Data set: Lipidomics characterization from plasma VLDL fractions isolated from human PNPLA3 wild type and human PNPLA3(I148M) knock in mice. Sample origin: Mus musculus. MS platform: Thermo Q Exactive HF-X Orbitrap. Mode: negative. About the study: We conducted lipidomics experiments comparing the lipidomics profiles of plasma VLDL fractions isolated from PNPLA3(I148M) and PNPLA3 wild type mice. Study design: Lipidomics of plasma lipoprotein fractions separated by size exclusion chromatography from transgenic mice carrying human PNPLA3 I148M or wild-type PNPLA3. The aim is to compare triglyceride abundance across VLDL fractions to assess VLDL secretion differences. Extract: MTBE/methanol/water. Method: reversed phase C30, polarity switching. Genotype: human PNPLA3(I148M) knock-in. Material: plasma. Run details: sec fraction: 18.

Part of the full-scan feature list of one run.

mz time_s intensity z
253.145 877 1.0e5 -
610.843 877 8.7e4 -
329.158 877 6.2e4 -
212.965 877 5.8e4 -
636.878 878 5.0e4 -
311.169 879 1.1e5 -
288.937 879 9.4e4 -
582.909 879 8.3e4 -
640.811 879 6.6e4 -
766.541 880 1.7e5 1
458.894 880 5.9e4 -
920.953 880 4.9e4 -
250.160 881 9.7e4 -
658.820 881 9.4e4 -
534.932 881 7.4e4 -
248.830 881 1.1e5 -
552.943 881 7.6e4 -
264.934 881 5.2e4 -
590.898 882 6.6e4 -
342.053 882 6.4e4 -
562.875 883 1.5e5 -
372.127 883 7.5e4 -
690.955 883 6.2e4 -
325.184 884 7.1e4 -
659.467 885 8.9e4 -
610.842 885 7.7e4 -
466.945 885 6.9e4 -
770.962 885 6.7e4 -
249.214 885 6.4e4 -
457.167 885 5.2e4 -
492.857 885 4.9e4 -
259.936 886 7.5e4 -
443.151 887 9.1e4 -
200.919 887 8.7e4 -
237.076 887 7.5e4 -
239.903 888 5.5e4 -
514.893 889 1.4e5 -
249.015 889 6.3e4 -
232.932 889 8.7e4 -
249.214 890 8.3e4 -
701.586 890 6.9e4 -
249.964 891 1.3e5 -
743.544 892 1.1e5 -
500.907 892 6.9e4 -
216.118 893 7.0e4 -
352.854 894 1.7e5 -
742.541 894 1.4e5 -
225.897 894 1.2e5 -
285.909 894 1.1e5 -
288.936 894 6.9e4 -
793.631 894 6.6e4 -
301.115 894 6.2e4 -
762.603 894 6.2e4 -
659.467 894 4.8e4 -
756.945 896 8.0e4 -
346.997 896 5.7e4 -
325.184 896 9.8e4 -
840.945 896 6.5e4 -
241.095 896 4.9e4 -
481.463 897 1.1e5 -
245.989 897 7.6e4 -
209.926 897 6.0e4 -
224.941 898 1.2e5 -
243.060 898 1.0e5 -
414.125 898 9.1e4 -
219.098 898 7.1e4 -
231.110 898 7.1e4 -
253.145 899 8.1e4 -
357.153 899 5.2e4 -
262.990 900 9.5e4 -
495.479 900 6.6e4 -
358.087 900 5.1e4 -
300.081 901 8.7e4 -
582.882 901 7.4e4 -
455.411 901 7.2e4 -
342.053 901 5.6e4 -
355.087 902 8.5e4 -
249.964 903 1.1e5 -
770.961 903 8.3e4 -
536.864 903 8.2e4 -
688.958 903 8.1e4 -
507.876 903 5.9e4 -
856.607 904 1.1e5 -
209.154 904 6.8e4 -
259.936 904 6.4e4 -
386.130 904 5.6e4 -
225.897 904 1.1e5 -
371.901 904 1.0e5 -
287.070 905 9.4e4 -
357.114 905 9.1e4 -
224.940 906 1.3e5 -
455.151 906 8.9e4 -
562.874 907 9.5e4 -
249.214 907 8.1e4 -
301.115 907 6.0e4 -
709.647 908 7.5e4 -
731.623 908 6.9e4 -
216.118 908 6.3e4 -
300.082 909 7.7e4 -
840.947 910 7.0e4 -
248.730 911 7.9e4 -
415.925 911 7.0e4 -
642.807 911 6.6e4 -
719.587 911 6.2e4 -
229.108 911 5.3e4 -
735.582 912 9.8e4 -
260.916 912 7.0e4 -
218.078 913 6.9e4 -
209.154 915 5.4e4 -
472.936 915 4.9e4 -
278.111 916 7.0e4 -
236.106 916 5.8e4 -
393.943 916 5.8e4 -
248.828 917 1.0e5 -
731.622 917 6.8e4 -
329.158 917 6.6e4 -
231.110 917 6.2e4 -
762.603 918 5.9e4 -
249.964 919 1.4e5 -
538.927 919 9.9e4 -
227.028 919 6.4e4 -
239.903 919 5.3e4 -
312.911 919 9.7e4 -
659.467 919 6.2e4 -
375.163 920 7.0e4 -
306.919 920 6.5e4 -
1029.872 920 6.3e4 -
355.087 920 5.5e4 -
208.073 921 9.5e4 -
228.905 921 7.4e4 -
350.868 922 1.8e5 -
212.911 922 1.7e5 -
315.082 923 7.1e4 -
301.524 923 6.6e4 -
259.936 925 1.0e5 -
582.908 925 7.6e4 -
527.467 925 6.5e4 -
236.930 926 1.2e5 -
540.858 926 1.0e5 -
610.843 927 7.6e4 -
482.957 927 9.3e4 -
414.125 927 7.2e4 -
203.060 927 7.0e4 -
219.098 927 6.0e4 -
249.964 928 1.4e5 -
624.860 928 1.1e5 -
642.807 928 6.9e4 -
224.936 929 1.4e5 -
355.087 929 7.7e4 -
331.113 929 5.2e4 -
339.905 930 9.7e4 -
484.955 930 8.3e4 -
536.864 930 8.1e4 -
500.906 930 5.1e4 -
350.867 932 1.7e5 -
232.932 932 1.2e5 -
348.859 932 1.2e5 -
248.830 932 9.5e4 -
371.902 932 7.5e4 -
550.945 934 8.2e4 -
582.908 934 5.5e4 -
640.810 935 7.9e4 -
362.941 936 8.2e4 -
483.443 936 1.3e5 -
301.115 936 7.7e4 -
230.097 936 6.9e4 -
249.010 938 1.3e5 -
538.926 938 9.2e4 -
280.090 939 9.8e4 -
701.585 939 9.5e4 -
840.946 939 8.0e4 -
300.081 939 6.9e4 -
325.184 939 6.5e4 -
312.911 940 1.1e5 -
262.990 940 9.2e4 -
249.014 940 6.2e4 -
231.048 940 5.8e4 -
920.953 940 5.6e4 -
758.942 941 6.6e4 -
278.111 942 9.5e4 -
203.060 942 6.0e4 -
288.936 944 7.9e4 -
731.623 944 7.8e4 -
259.936 944 9.1e4 -
209.926 944 6.9e4 -
427.156 944 5.2e4 -
235.919 945 9.1e4 -
582.882 945 8.6e4 -
249.964 946 1.5e5 -
743.596 946 5.8e4 -
685.590 947 1.5e5 -
304.914 947 1.3e5 -
582.909 949 1.0e5 -
248.937 950 1.6e5 -
467.948 950 6.9e4 -
458.895 950 6.3e4 -
472.936 950 5.2e4 -
832.609 951 1.8e5 1
250.981 951 1.3e5 -
315.082 951 8.3e4 -
642.807 951 6.0e4 -
471.944 951 5.1e4 -
248.730 952 1.2e5 -
355.087 952 1.0e5 -
855.661 952 9.1e4 -
552.942 952 8.3e4 -
1029.873 952 7.2e4 -
658.820 952 7.1e4 -
634.881 953 5.7e4 -
719.587 953 5.6e4 -
248.830 954 9.6e4 -
218.078 954 7.7e4 -
247.984 954 5.3e4 -
249.964 955 1.7e5 -
550.881 955 1.1e5 -
300.082 955 1.0e5 -
484.955 955 8.8e4 -
313.047 955 7.4e4 -
427.972 955 5.7e4 -
212.965 955 5.7e4 -
455.411 955 5.6e4 -
640.810 956 9.7e4 -
290.119 956 9.3e4 -
358.087 956 8.3e4 -
540.924 956 6.7e4 -
500.907 956 6.5e4 -
610.843 956 6.5e4 -
301.115 956 6.1e4 -
538.926 957 1.4e5 -
602.853 957 7.0e4 -
358.899 958 1.9e5 -
350.868 958 1.5e5 -
352.854 958 1.4e5 -
225.897 958 1.0e5 -
770.961 958 9.5e4 -
357.153 958 7.5e4 -
245.989 958 7.2e4 -
482.958 958 9.8e4 -
562.874 958 9.4e4 -
227.028 958 7.6e4 -
582.882 958 5.9e4 -
735.582 959 1.1e5 -
550.945 959 6.9e4 -
642.807 960 7.4e4 -
539.505 960 6.3e4 -
249.118 961 1.1e5 -
203.060 961 6.5e4 -
224.937 962 1.5e5 -
756.945 962 1.0e5 -
1029.872 962 6.9e4 -
235.933 962 6.5e4 -
456.898 963 7.7e4 -
236.930 964 1.4e5 -
743.595 965 5.5e4 -
484.446 965 5.1e4 -
248.831 966 7.3e4 -
393.943 966 9.7e4 -
249.214 966 7.2e4 -
362.941 966 6.9e4 -
280.090 966 6.3e4 -
259.936 967 8.2e4 -
793.629 967 7.4e4 -
550.880 967 6.5e4 -
536.864 967 5.6e4 -
260.916 968 8.6e4 -
216.118 968 7.6e4 -
315.082 968 6.1e4 -
454.436 968 4.9e4 -
350.867 969 1.0e5 -
290.119 969 9.6e4 -
225.897 969 7.2e4 -
731.624 969 6.5e4 -
301.525 969 6.4e4 -
762.602 969 5.0e4 -
249.964 970 1.4e5 -
677.546 970 8.1e4 -
372.127 971 9.2e4 -
609.559 971 9.2e4 -
770.960 971 6.3e4 -
527.467 972 9.3e4 -
386.130 972 9.0e4 -
610.843 972 8.4e4 -
658.820 972 7.1e4 -
346.997 972 6.7e4 -
219.098 972 6.6e4 -
285.909 973 1.1e5 -
248.827 973 9.6e4 -
288.937 973 8.5e4 -
582.883 973 7.8e4 -
467.948 973 6.7e4 -
253.089 973 6.4e4 -
231.048 974 8.5e4 -
758.944 974 6.6e4 -
920.952 974 6.2e4 -
507.876 974 4.8e4 -
453.432 976 1.8e5 -
239.903 976 9.5e4 -
262.989 976 8.8e4 -
232.932 976 8.5e4 -
358.086 976 7.2e4 -
414.125 976 6.2e4 -
325.184 977 1.1e5 -
840.946 978 7.0e4 -
315.082 980 7.8e4 -
770.961 981 7.5e4 -
230.041 981 7.4e4 -
427.972 981 5.6e4 -
248.729 981 1.1e5 -
249.214 981 9.0e4 -
209.154 981 9.0e4 -
719.587 981 7.4e4 -
756.946 981 7.2e4 -
292.090 981 6.1e4 -
355.087 982 7.2e4 -
731.622 982 6.6e4 -
550.881 983 1.2e5 -
208.073 983 8.3e4 -
690.955 984 6.8e4 -
446.906 985 1.6e5 -
249.964 985 1.5e5 -
514.894 985 1.3e5 -
212.988 985 5.9e4 -
411.385 985 5.5e4 -
236.930 986 1.5e5 -
248.829 987 1.0e5 -
550.945 987 8.2e4 -
362.876 988 1.3e5 -
224.934 988 1.2e5 -
523.510 988 7.3e4 -
539.505 988 7.2e4 -
500.907 988 6.8e4 -
357.117 988 8.7e4 -
325.184 988 6.0e4 -
457.167 989 5.4e4 -
624.859 990 7.8e4 -
203.060 990 6.4e4 -
339.905 990 5.9e4 -
247.794 991 1.0e5 -
642.807 991 7.0e4 -
317.097 992 8.6e4 -
582.882 992 8.1e4 -
227.028 992 7.3e4 -
758.942 992 6.5e4 -
467.947 992 5.0e4 -
396.892 993 1.0e5 -
250.160 993 9.6e4 -
357.153 993 8.2e4 -
427.156 993 5.3e4 -
560.877 994 1.7e5 -
218.078 994 8.0e4 -
245.989 994 7.2e4 -
550.945 994 6.6e4 -
583.530 994 5.6e4 -
280.090 995 9.9e4 -
249.214 995 9.8e4 -
540.858 995 8.6e4 -
652.829 995 8.0e4 -
262.989 995 6.6e4 -
427.971 995 6.5e4 -
248.730 996 8.7e4 -
219.098 996 6.8e4 -
736.586 996 5.7e4 -
228.905 996 1.5e5 -
348.859 996 1.1e5 -
238.008 996 9.9e4 -
225.897 996 9.8e4 -
260.916 996 9.1e4 -
306.919 996 6.6e4 -
640.810 996 6.3e4 -
523.510 996 5.0e4 -
500.785 997 1.5e5 -
312.911 997 1.3e5 -
413.090 997 5.6e4 -
216.118 998 8.6e4 -
221.154 998 5.7e4 -
414.125 999 8.2e4 -
762.602 999 8.1e4 -
514.921 999 7.5e4 -
472.936 999 6.3e4 -
770.962 999 5.6e4 -
301.525 1000 6.3e4 -
756.945 1001 1.0e5 -
249.964 1002 1.6e5 -
353.955 1002 1.0e5 -
425.400 1002 8.3e4 -
500.907 1002 6.9e4 -
292.090 1003 6.1e4 -
358.899 1004 9.3e4 -
311.048 1004 7.5e4 -
484.955 1004 7.3e4 -
273.121 1004 6.7e4 -
315.082 1005 8.1e4 -
301.115 1005 7.8e4 -
468.451 1006 9.0e4 -
471.944 1006 7.6e4 -
224.936 1007 1.4e5 -
507.208 1007 1.0e5 -
482.467 1007 6.7e4 -
743.595 1008 5.8e4 -
793.630 1009 8.4e4 -
